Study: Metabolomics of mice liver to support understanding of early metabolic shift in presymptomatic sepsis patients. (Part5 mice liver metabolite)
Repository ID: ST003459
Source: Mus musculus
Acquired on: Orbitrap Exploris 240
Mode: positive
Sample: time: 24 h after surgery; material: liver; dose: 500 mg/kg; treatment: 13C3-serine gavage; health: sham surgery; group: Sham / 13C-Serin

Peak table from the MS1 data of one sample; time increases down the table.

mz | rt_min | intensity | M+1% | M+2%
438.769 | 8.37 | 2.0e5 | - | -
227.128 | 8.37 | 1.2e5 | - | -
263.889 | 8.37 | 1.0e5 | - | -
115.075 | 8.37 | 9.8e4 | - | -
175.096 | 8.38 | 7.6e5 | - | -
403.256 | 8.38 | 6.9e5 | 56 | -
101.023 | 8.38 | 4.7e5 | - | -
211.169 | 8.38 | 4.4e5 | - | -
119.034 | 8.38 | 3.2e5 | - | -
269.173 | 8.38 | 2.9e5 | - | -
115.039 | 8.38 | 2.4e5 | - | -
392.243 | 8.38 | 2.4e5 | - | -
198.185 | 8.38 | 2.3e5 | - | -
157.086 | 8.38 | 2.1e5 | - | -
87.077 | 8.38 | 2.1e5 | - | -
394.743 | 8.38 | 1.8e5 | - | -
173.117 | 8.38 | 1.2e5 | - | -
524.322 | 8.39 | 9.3e5 | - | -
480.296 | 8.39 | 6.1e5 | - | -
436.269 | 8.39 | 4.3e5 | - | -
295.226 | 8.39 | 1.2e5 | - | -
313.957 | 8.39 | 1.1e5 | - | -
197.154 | 8.40 | 1.2e5 | - | -
367.257 | 8.41 | 4.2e5 | - | -
434.247 | 8.41 | 3.2e5 | - | -
252.997 | 8.41 | 9.9e4 | - | -
297.204 | 8.42 | 5.8e5 | - | -
104.071 | 8.42 | 1.2e5 | - | -
211.206 | 8.42 | 1.0e5 | - | -
151.112 | 8.42 | 1.0e5 | - | -
199.126 | 8.42 | 9.3e4 | - | -
183.102 | 8.43 | 5.0e5 | - | -
256.191 | 8.43 | 3.6e5 | - | -
330.227 | 8.43 | 3.0e5 | - | -
86.060 | 8.43 | 2.5e5 | - | -
165.091 | 8.43 | 2.2e5 | - | -
291.253 | 8.43 | 8.9e4 | - | -
310.201 | 8.44 | 8.1e5 | - | -
205.159 | 8.44 | 4.0e5 | - | -
368.301 | 8.44 | 3.8e5 | - | -
